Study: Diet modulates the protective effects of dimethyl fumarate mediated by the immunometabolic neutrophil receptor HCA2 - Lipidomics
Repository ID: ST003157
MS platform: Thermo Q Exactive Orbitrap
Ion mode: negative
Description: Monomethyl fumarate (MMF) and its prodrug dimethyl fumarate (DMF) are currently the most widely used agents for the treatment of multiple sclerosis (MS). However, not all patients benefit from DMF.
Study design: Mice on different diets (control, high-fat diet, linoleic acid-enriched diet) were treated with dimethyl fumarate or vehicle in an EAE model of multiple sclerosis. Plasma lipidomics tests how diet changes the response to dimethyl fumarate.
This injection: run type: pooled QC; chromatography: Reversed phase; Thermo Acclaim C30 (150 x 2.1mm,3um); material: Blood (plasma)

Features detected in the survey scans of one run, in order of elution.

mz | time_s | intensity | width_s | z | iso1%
2561.728 | 658 | 2.4e5 | 20 | - | -
1776.157 | 661 | 6.3e5 | 9 | 1 | 127
1700.169 | 661 | 5.8e5 | 18 | 1 | 33
2484.752 | 661 | 5.3e5 | 12 | - | -
840.606 | 661 | 3.2e5 | 29 | - | -
2458.735 | 664 | 8.3e5 | 12 | 1 | 153
960.550 | 664 | 2.8e5 | 29 | - | -
2444.751 | 664 | 1.9e5 | 21 | - | -
325.184 | 664 | 1.2e5 | 35 | - | -
267.092 | 667 | 8.4e5 | 15 | - | -
266.869 | 667 | 7.0e5 | 15 | 3 | 57
774.546 | 667 | 7.0e5 | 12 | - | -
847.584 | 667 | 6.6e5 | 29 | 1 | 47
829.943 | 667 | 6.1e5 | 19 | 2 | 82
2377.752 | 667 | 5.9e5 | 12 | 1 | 49
1660.208 | 667 | 5.0e5 | 13 | 1 | 86
404.298 | 667 | 3.9e5 | 13 | - | -
404.047 | 667 | 3.9e5 | 15 | 2 | 42
1502.116 | 667 | 3.6e5 | 12 | - | -
2796.552 | 667 | 3.6e5 | 16 | - | -
699.496 | 667 | 3.6e5 | 15 | - | -
832.228 | 667 | 3.3e5 | 19 | - | -
872.604 | 667 | 3.0e5 | 19 | - | -
279.232 | 667 | 2.8e5 | 19 | - | -
2419.763 | 667 | 2.4e5 | 19 | - | -
2415.780 | 667 | 1.9e5 | 16 | 1 | 194
267.083 | 667 | 1.9e5 | 13 | - | -
266.861 | 667 | 1.9e5 | 16 | - | -
274.534 | 667 | 1.7e5 | 16 | - | -
267.314 | 667 | 1.7e5 | 13 | - | -
274.645 | 667 | 1.2e5 | 16 | - | -
1606.155 | 670 | 6.2e5 | 19 | 1 | 113
1616.406 | 670 | 4.9e5 | 13 | - | -
797.595 | 670 | 3.6e5 | 9 | - | -
1633.188 | 670 | 2.7e5 | 22 | 1 | 123
266.972 | 670 | 2.3e5 | 13 | - | -
1129.591 | 670 | 2.2e5 | 25 | - | -
283.264 | 670 | 2.0e5 | 13 | - | -
860.605 | 670 | 1.8e5 | 19 | - | -
281.852 | 670 | 1.3e5 | 13 | - | -
274.422 | 670 | 8.3e4 | 16 | - | -
912.591 | 673 | 5.5e5 | 32 | - | -
581.525 | 673 | 5.2e5 | 10 | - | -
2392.748 | 673 | 3.1e5 | 19 | 1 | 93
1764.115 | 673 | 2.7e5 | 19 | - | -
838.556 | 673 | 2.4e5 | 38 | - | -
1699.187 | 673 | 2.1e5 | 13 | - | -
1747.147 | 673 | 2.0e5 | 21 | - | -
862.596 | 676 | 7.9e5 | 19 | - | -
850.562 | 676 | 6.9e5 | 16 | 1 | 41
1604.185 | 676 | 2.0e5 | 16 | - | -
1628.194 | 676 | 1.1e5 | 26 | - | -
2406.707 | 680 | 7.7e5 | 10 | - | -
2537.734 | 680 | 5.9e5 | 26 | 1 | 151
792.557 | 680 | 4.5e5 | 16 | - | -
758.535 | 680 | 3.8e5 | 13 | - | -
2605.725 | 680 | 2.6e5 | 20 | 1 | 159
842.593 | 683 | 8.3e5 | 17 | 1 | 59
1649.157 | 683 | 6.3e5 | 13 | 1 | 108
931.553 | 683 | 6.0e5 | 13 | 1 | 51
1689.108 | 683 | 5.5e5 | 13 | - | -
902.516 | 683 | 5.0e5 | 13 | - | -
827.564 | 683 | 3.0e5 | 23 | - | -
1702.162 | 683 | 1.2e5 | 13 | - | -
1766.175 | 683 | 1.1e5 | 42 | - | -
2562.753 | 683 | 1.1e5 | 26 | - | -
1820.145 | 686 | 8.1e5 | 19 | 1 | 92
1888.133 | 686 | 3.8e5 | 16 | 1 | 111
970.504 | 686 | 2.6e5 | 13 | - | -
1776.160 | 686 | 2.1e5 | 26 | 1 | 80
921.632 | 686 | 2.0e5 | 13 | - | -
1658.157 | 686 | 1.8e5 | 19 | - | -
778.563 | 686 | 1.8e5 | 29 | - | -
793.621 | 686 | 1.7e5 | 16 | - | -
1044.513 | 686 | 1.6e5 | 17 | - | -
1727.152 | 686 | 1.3e5 | 16 | - | -
2673.705 | 686 | 1.3e5 | 13 | 1 | 202
1743.134 | 686 | 1.3e5 | 13 | - | -
2742.692 | 686 | 1.1e5 | 13 | 1 | 97
1028.538 | 686 | 1.0e5 | 26 | - | -
1769.146 | 686 | 9.3e4 | 13 | - | -
942.607 | 686 | 9.3e4 | 13 | - | -
1170.530 | 690 | 5.0e5 | 13 | 1 | 53
876.538 | 690 | 4.5e5 | 13 | 1 | 52
1956.121 | 690 | 2.5e5 | 13 | 1 | 98
872.562 | 690 | 2.3e5 | 16 | 1 | 51
990.572 | 690 | 2.1e5 | 16 | 1 | 57
956.539 | 690 | 2.1e5 | 16 | 1 | 60
1048.569 | 690 | 1.7e5 | 13 | - | -
1024.525 | 690 | 1.4e5 | 13 | - | -
915.570 | 690 | 1.3e5 | 48 | - | -
1116.560 | 690 | 1.2e5 | 13 | - | -
890.551 | 690 | 1.2e5 | 13 | - | -
1051.540 | 690 | 1.0e5 | 13 | - | -
628.553 | 690 | 1.0e5 | 17 | - | -
1844.142 | 690 | 9.3e4 | 17 | 1 | 105
762.567 | 693 | 7.5e5 | 17 | 1 | 51
792.579 | 693 | 6.1e5 | 17 | 1 | 46
789.615 | 693 | 4.5e5 | 17 | 1 | 47
1618.943 | 693 | 2.4e5 | 13 | - | -
936.594 | 693 | 1.4e5 | 13 | - | -
940.558 | 693 | 1.4e5 | 36 | - | -
1626.204 | 693 | 1.4e5 | 33 | - | -
878.515 | 696 | 7.0e5 | 10 | - | -
869.610 | 696 | 6.0e5 | 19 | - | -
1528.132 | 696 | 5.7e5 | 20 | 1 | 99
879.661 | 696 | 4.9e5 | 13 | - | -
946.502 | 696 | 4.4e5 | 10 | - | -
1802.178 | 696 | 4.1e5 | 23 | 1 | 101
780.592 | 696 | 3.0e5 | 13 | 1 | 35
1664.110 | 696 | 2.8e5 | 10 | - | -
1870.164 | 696 | 2.4e5 | 16 | 1 | 95
934.617 | 696 | 1.5e5 | 12 | - | -
1084.571 | 700 | 5.9e5 | 26 | 1 | 56
1734.188 | 700 | 5.3e5 | 16 | 1 | 114
814.598 | 700 | 4.6e5 | 23 | 1 | 50
1646.131 | 700 | 3.6e5 | 12 | 1 | 111
890.584 | 700 | 2.9e5 | 16 | - | -
1715.126 | 700 | 2.0e5 | 12 | - | -
1920.178 | 700 | 2.0e5 | 13 | 1 | 82
728.562 | 700 | 1.6e5 | 16 | - | -
890.628 | 700 | 1.5e5 | 16 | - | -
1723.196 | 700 | 1.4e5 | 12 | 1 | 103
1652.221 | 700 | 1.2e5 | 23 | 1 | 102
758.571 | 703 | 8.3e5 | 20 | 1 | 46
788.582 | 703 | 8.2e5 | 16 | 1 | 44
1784.204 | 703 | 7.4e5 | 13 | 1 | 103
894.622 | 703 | 7.1e5 | 19 | 1 | 69
1711.191 | 703 | 4.7e5 | 26 | 1 | 54
2503.809 | 703 | 4.5e5 | 17 | 1 | 130
1622.134 | 703 | 3.6e5 | 13 | 1 | 120
1852.192 | 703 | 3.5e5 | 17 | 1 | 115
870.579 | 703 | 3.5e5 | 17 | 1 | 68
2571.797 | 703 | 3.3e5 | 17 | 1 | 144
980.675 | 703 | 3.3e5 | 10 | - | -
762.510 | 703 | 2.9e5 | 13 | - | -
1655.211 | 703 | 2.8e5 | 12 | 1 | 81
1778.174 | 703 | 2.7e5 | 39 | 1 | 92
1676.220 | 703 | 2.4e5 | 13 | 1 | 78
897.597 | 703 | 2.1e5 | 19 | - | -
962.609 | 703 | 2.1e5 | 17 | 1 | 59
788.546 | 703 | 2.0e5 | 13 | - | -
724.531 | 703 | 2.0e5 | 13 | - | -
2546.786 | 703 | 1.9e5 | 13 | 1 | 134
857.681 | 703 | 1.6e5 | 13 | - | -
2732.764 | 703 | 1.2e5 | 13 | - | -
2551.797 | 703 | 1.2e5 | 23 | - | -
2521.781 | 703 | 1.1e5 | 16 | 1 | 181
1030.597 | 703 | 1.1e5 | 17 | - | -
2613.768 | 703 | 1.1e5 | 13 | - | -
1744.212 | 703 | 1.0e5 | 13 | - | -
1915.154 | 703 | 9.0e4 | 42 | - | -
760.548 | 703 | 8.3e4 | 16 | - | -
1562.149 | 703 | 7.8e4 | 13 | - | -
1835.166 | 703 | 6.9e4 | 45 | - | -
1828.189 | 705 | 8.3e5 | 20 | 1 | 102
1804.188 | 705 | 7.4e5 | 23 | 1 | 105
871.625 | 705 | 5.2e5 | 29 | 1 | 26
1472.884 | 705 | 4.7e5 | 13 | 1 | 84
846.579 | 705 | 4.5e5 | 23 | - | -
1630.204 | 705 | 4.0e5 | 20 | 1 | 109
886.581 | 705 | 3.7e5 | 26 | 1 | 60
1896.178 | 705 | 3.6e5 | 20 | 1 | 118
800.563 | 705 | 3.4e5 | 13 | 1 | 57
2479.808 | 705 | 3.2e5 | 13 | 1 | 105
900.633 | 705 | 3.2e5 | 17 | 1 | 64
938.611 | 705 | 2.9e5 | 30 | 1 | 56
2639.782 | 705 | 2.4e5 | 13 | 1 | 140
1002.539 | 705 | 2.4e5 | 13 | - | -
873.602 | 705 | 2.0e5 | 29 | 1 | 71
2615.780 | 705 | 1.9e5 | 20 | 1 | 127
1964.161 | 705 | 1.7e5 | 19 | 1 | 135
2707.767 | 705 | 1.5e5 | 17 | 1 | 141
1750.204 | 705 | 1.3e5 | 29 | 1 | 101
2590.775 | 705 | 1.1e5 | 17 | - | -
1754.188 | 705 | 9.7e4 | 20 | - | -
849.585 | 705 | 9.2e4 | 39 | - | -
2657.752 | 705 | 8.4e4 | 17 | 1 | 114
841.647 | 709 | 6.5e5 | 16 | 1 | 49
1586.151 | 709 | 6.3e5 | 13 | 1 | 102
361.164 | 709 | 5.3e5 | 129 | 1 | 23
910.520 | 709 | 3.8e5 | 13 | 1 | 48
1872.175 | 709 | 3.8e5 | 27 | 1 | 125
2683.763 | 709 | 1.4e5 | 23 | 1 | 104
941.591 | 709 | 1.3e5 | 24 | - | -
1726.182 | 709 | 1.2e5 | 23 | 1 | 82
2752.748 | 709 | 1.2e5 | 20 | - | -
1767.177 | 709 | 1.1e5 | 16 | 1 | 74
1650.209 | 709 | 1.1e5 | 13 | - | -
2775.748 | 709 | 1.0e5 | 13 | 1 | 123
1007.602 | 709 | 8.6e4 | 27 | - | -
1076.540 | 709 | 6.6e4 | 36 | - | -
2711.748 | 709 | 6.6e4 | 17 | - | -
1940.164 | 713 | 2.6e5 | 29 | 1 | 95
1152.559 | 713 | 2.5e5 | 29 | - | -
978.509 | 713 | 2.1e5 | 13 | - | -
954.568 | 713 | 1.6e5 | 33 | 1 | 54
982.555 | 713 | 1.6e5 | 27 | 1 | 74
1846.163 | 713 | 1.6e5 | 43 | 1 | 99
2008.153 | 713 | 1.5e5 | 19 | 1 | 95
835.606 | 713 | 1.4e5 | 17 | - | -
1914.150 | 713 | 1.1e5 | 46 | - | -
2032.149 | 713 | 1.0e5 | 17 | 1 | 85
1795.169 | 713 | 9.8e4 | 20 | 1 | 80
1054.555 | 713 | 9.0e4 | 25 | - | -
1863.152 | 713 | 8.4e4 | 20 | 1 | 86
1122.545 | 713 | 7.2e4 | 20 | - | -
1128.559 | 716 | 7.0e5 | 27 | 1 | 54
704.561 | 716 | 6.4e5 | 20 | 1 | 47
1196.547 | 716 | 3.9e5 | 30 | 1 | 61
1602.205 | 716 | 3.0e5 | 19 | 1 | 103
878.553 | 716 | 1.9e5 | 16 | - | -
1576.189 | 716 | 1.8e5 | 16 | 1 | 94
832.570 | 716 | 1.7e5 | 15 | 1 | 50
906.585 | 716 | 1.6e5 | 16 | - | -
1713.184 | 716 | 1.4e5 | 36 | - | -
900.551 | 716 | 1.2e5 | 17 | - | -
1646.185 | 716 | 1.1e5 | 13 | - | -
1009.577 | 716 | 1.1e5 | 20 | - | -
1077.562 | 716 | 9.4e4 | 26 | - | -
974.573 | 716 | 9.2e4 | 13 | - | -
990.571 | 716 | 9.0e4 | 26 | - | -
853.581 | 716 | 8.9e4 | 19 | - | -
2076.140 | 716 | 8.8e4 | 15 | 1 | 100
1725.220 | 716 | 8.2e4 | 13 | - | -
892.645 | 716 | 6.5e4 | 13 | - | -
850.645 | 719 | 2.9e5 | 13 | - | -
1680.222 | 719 | 1.4e5 | 12 | 1 | 111
1050.542 | 719 | 1.4e5 | 23 | 1 | 73
909.639 | 719 | 1.3e5 | 25 | - | -
863.568 | 719 | 1.1e5 | 12 | - | -
850.561 | 719 | 9.3e4 | 32 | - | -
837.585 | 719 | 7.6e4 | 12 | - | -
1884.180 | 719 | 7.5e4 | 12 | - | -
1466.876 | 722 | 7.0e5 | 14 | 1 | 79
752.562 | 722 | 5.2e5 | 14 | 1 | 48
808.587 | 722 | 3.4e5 | 16 | 1 | 44
859.589 | 722 | 2.2e5 | 19 | - | -
815.632 | 722 | 1.5e5 | 14 | - | -
1074.587 | 722 | 1.3e5 | 27 | - | -
1748.210 | 722 | 1.2e5 | 12 | 1 | 107
1817.199 | 722 | 1.2e5 | 12 | 1 | 64
1142.577 | 722 | 1.1e5 | 22 | 1 | 59
1808.184 | 722 | 9.2e4 | 27 | - | -
1138.515 | 722 | 9.1e4 | 17 | 1 | 72
1534.863 | 722 | 7.7e4 | 11 | - | -
1210.564 | 722 | 6.7e4 | 22 | - | -
936.597 | 725 | 6.2e5 | 16 | 1 | 54
1004.585 | 725 | 3.5e5 | 16 | 1 | 65
926.572 | 725 | 3.0e5 | 19 | 1 | 62
1264.533 | 725 | 2.3e5 | 26 | 1 | 63
994.556 | 725 | 2.2e5 | 22 | 1 | 64
1072.574 | 725 | 2.2e5 | 19 | 1 | 54
1140.564 | 725 | 1.5e5 | 13 | 1 | 47
674.515 | 725 | 1.3e5 | 13 | 1 | 34
786.613 | 725 | 1.2e5 | 10 | 1 | 47
1118.530 | 725 | 1.1e5 | 20 | 1 | 68
740.607 | 725 | 1.0e5 | 13 | - | -
1208.552 | 725 | 8.8e4 | 13 | - | -
1400.507 | 725 | 8.7e4 | 22 | 1 | 65
1103.544 | 725 | 8.4e4 | 26 | - | -
1186.516 | 725 | 7.0e4 | 16 | - | -
844.652 | 725 | 6.9e4 | 10 | - | -
1468.497 | 725 | 6.1e4 | 13 | - | -
1415.867 | 725 | 5.9e4 | 11 | - | -
1188.518 | 725 | 4.9e4 | 10 | - | -
1062.545 | 728 | 1.5e5 | 19 | 1 | 61
1332.522 | 728 | 1.5e5 | 22 | 1 | 57
1170.530 | 728 | 9.6e4 | 26 | 1 | 56
901.585 | 728 | 9.0e4 | 13 | - | -
521.495 | 728 | 8.8e4 | 13 | - | -
1145.553 | 728 | 8.7e4 | 19 | - | -
905.679 | 728 | 8.2e4 | 13 | - | -
1213.537 | 728 | 6.2e4 | 19 | - | -
940.549 | 728 | 5.4e4 | 22 | - | -
1266.510 | 728 | 5.2e4 | 10 | - | -
1276.537 | 728 | 4.8e4 | 10 | - | -
1008.539 | 728 | 4.3e4 | 13 | - | -
1281.527 | 728 | 3.7e4 | 13 | - | -
957.573 | 730 | 4.0e5 | 13 | 1 | 52
860.545 | 730 | 3.5e5 | 13 | 1 | 54
1025.561 | 730 | 2.0e5 | 13 | 1 | 51
928.532 | 730 | 2.0e5 | 10 | 1 | 54
1093.548 | 730 | 1.5e5 | 13 | 1 | 52
772.634 | 730 | 1.4e5 | 13 | 1 | 54
996.521 | 730 | 1.2e5 | 10 | 1 | 69
818.631 | 730 | 1.1e5 | 16 | 1 | 59
1161.536 | 730 | 9.8e4 | 10 | - | -
730.542 | 730 | 8.6e4 | 10 | - | -
860.589 | 730 | 7.6e4 | 19 | - | -
1131.538 | 730 | 7.0e4 | 16 | - | -
1278.550 | 730 | 6.4e4 | 13 | - | -
885.603 | 730 | 5.3e4 | 10 | - | -
953.593 | 730 | 4.9e4 | 10 | - | -
768.520 | 732 | 2.3e5 | 16 | 1 | 42
836.545 | 732 | 2.1e5 | 13 | 1 | 58
904.533 | 732 | 1.3e5 | 10 | - | -
756.594 | 732 | 9.1e4 | 16 | 1 | 51
836.508 | 732 | 7.9e4 | 10 | - | -
1238.518 | 732 | 6.8e4 | 22 | - | -
520.911 | 732 | 6.5e4 | 13 | - | -
904.493 | 732 | 6.3e4 | 10 | - | -
588.899 | 732 | 5.8e4 | 13 | - | -
912.538 | 735 | 6.1e5 | 13 | 1 | 54
980.526 | 735 | 4.8e5 | 13 | 1 | 50
1048.513 | 735 | 2.8e5 | 10 | 1 | 56
1116.500 | 735 | 2.1e5 | 10 | - | -
866.631 | 738 | 5.9e5 | 19 | 1 | 50
738.511 | 738 | 4.6e5 | 15 | 1 | 46
1048.573 | 738 | 4.5e5 | 17 | 1 | 48
956.678 | 738 | 3.4e5 | 15 | 1 | 58
1116.560 | 738 | 2.6e5 | 17 | 1 | 54
1184.548 | 738 | 2.0e5 | 20 | - | -
1044.576 | 738 | 1.8e5 | 17 | - | -
1112.564 | 738 | 1.2e5 | 20 | - | -
854.556 | 738 | 1.0e5 | 11 | - | -
934.617 | 738 | 8.5e4 | 11 | - | -
786.567 | 741 | 8.1e5 | 19 | 1 | 48
834.569 | 741 | 7.4e5 | 19 | 1 | 47
980.584 | 741 | 6.7e5 | 20 | 1 | 51
886.521 | 741 | 5.7e5 | 17 | 1 | 54
780.594 | 741 | 5.2e5 | 17 | 1 | 56
908.602 | 741 | 5.2e5 | 17 | 1 | 58
814.600 | 741 | 4.5e5 | 20 | 1 | 40
726.547 | 741 | 4.3e5 | 17 | - | -
954.509 | 741 | 3.7e5 | 14 | 1 | 46
1018.601 | 741 | 3.5e5 | 23 | 1 | 66
1522.901 | 741 | 3.0e5 | 17 | - | -
976.590 | 741 | 2.8e5 | 17 | 1 | 62
2349.480 | 741 | 1.9e5 | 14 | - | -
1086.589 | 741 | 1.8e5 | 23 | 1 | 63
1154.578 | 741 | 1.2e5 | 26 | - | -
1616.865 | 745 | 6.5e5 | 17 | 1 | 96
822.604 | 745 | 6.1e5 | 17 | 1 | 57
343.995 | 745 | 5.1e5 | 95 | - | -
1514.883 | 745 | 4.6e5 | 14 | 2 | 174
293.176 | 745 | 4.4e5 | 36 | 1 | 21
1562.151 | 745 | 4.3e5 | 14 | 1 | 84
1168.750 | 745 | 4.3e5 | 14 | 2 | 135
764.526 | 745 | 4.3e5 | 14 | 1 | 44
870.669 | 745 | 3.9e5 | 14 | 1 | 44
1656.223 | 745 | 3.8e5 | 17 | 1 | 100
1549.381 | 745 | 3.7e5 | 14 | - | -
982.692 | 745 | 3.6e5 | 14 | 1 | 65
1888.197 | 745 | 3.3e5 | 11 | - | -
2280.493 | 745 | 3.1e5 | 14 | 1 | 134
2319.507 | 745 | 2.7e5 | 14 | 1 | 68
873.598 | 745 | 2.4e5 | 23 | - | -
1955.185 | 745 | 2.4e5 | 17 | - | -
1163.255 | 745 | 2.3e5 | 14 | - | -
1562.895 | 745 | 2.1e5 | 14 | 1 | 49
1631.139 | 745 | 2.0e5 | 14 | - | -
1684.854 | 745 | 1.8e5 | 17 | 1 | 88
2277.499 | 745 | 1.8e5 | 14 | - | -
325.184 | 745 | 1.6e5 | 29 | - | -
370.224 | 745 | 1.5e5 | 14 | - | -
835.525 | 745 | 1.5e5 | 14 | - | -
1916.173 | 745 | 1.4e5 | 23 | - | -
1582.873 | 745 | 1.4e5 | 14 | 2 | 177
315.042 | 745 | 1.3e5 | 26 | - | -
870.552 | 745 | 1.3e5 | 20 | - | -
1588.169 | 745 | 1.3e5 | 20 | 1 | 105
1698.130 | 745 | 1.3e5 | 14 | 1 | 96
1271.236 | 745 | 1.2e5 | 14 | - | -
311.169 | 745 | 9.5e4 | 23 | - | -
896.642 | 745 | 9.3e4 | 14 | - | -
877.584 | 745 | 8.9e4 | 26 | - | -
339.200 | 745 | 7.9e4 | 26 | - | -
2292.490 | 749 | 8.3e5 | 14 | 1 | 130
1736.204 | 749 | 5.5e5 | 17 | 1 | 103
1464.895 | 749 | 5.0e5 | 13 | 1 | 94
1804.188 | 749 | 4.2e5 | 17 | 1 | 97
780.557 | 749 | 3.3e5 | 20 | - | -
2360.478 | 749 | 2.7e5 | 14 | 1 | 162
846.580 | 749 | 2.6e5 | 20 | 1 | 50
1694.235 | 749 | 2.5e5 | 17 | 1 | 116
1724.211 | 749 | 2.2e5 | 17 | 1 | 110
900.636 | 749 | 1.8e5 | 20 | - | -
1762.221 | 749 | 1.7e5 | 14 | 1 | 99
1002.539 | 749 | 1.6e5 | 14 | - | -
2428.462 | 749 | 1.6e5 | 14 | 1 | 130
1792.200 | 749 | 1.6e5 | 17 | 1 | 92
1652.227 | 749 | 1.4e5 | 17 | 1 | 92
1070.529 | 749 | 1.2e5 | 14 | - | -
1237.241 | 749 | 1.2e5 | 14 | - | -
1830.205 | 749 | 1.1e5 | 17 | - | -
378.154 | 749 | 1.1e5 | 39 | - | -
1861.181 | 749 | 9.9e4 | 23 | - | -
1721.214 | 749 | 9.2e4 | 17 | - | -
1898.185 | 749 | 8.4e4 | 14 | 1 | 120
1789.205 | 749 | 5.9e4 | 17 | - | -
1596.551 | 749 | 5.7e4 | 17 | - | -
1128.560 | 752 | 6.6e5 | 16 | - | -
915.602 | 752 | 4.8e5 | 16 | - | -
1872.176 | 752 | 2.7e5 | 23 | 1 | 99
914.566 | 752 | 1.8e5 | 13 | - | -
1941.167 | 752 | 1.6e5 | 13 | - | -
1006.600 | 752 | 1.6e5 | 19 | - | -
1130.567 | 752 | 1.5e5 | 20 | - | -
941.588 | 752 | 1.0e5 | 19 | - | -
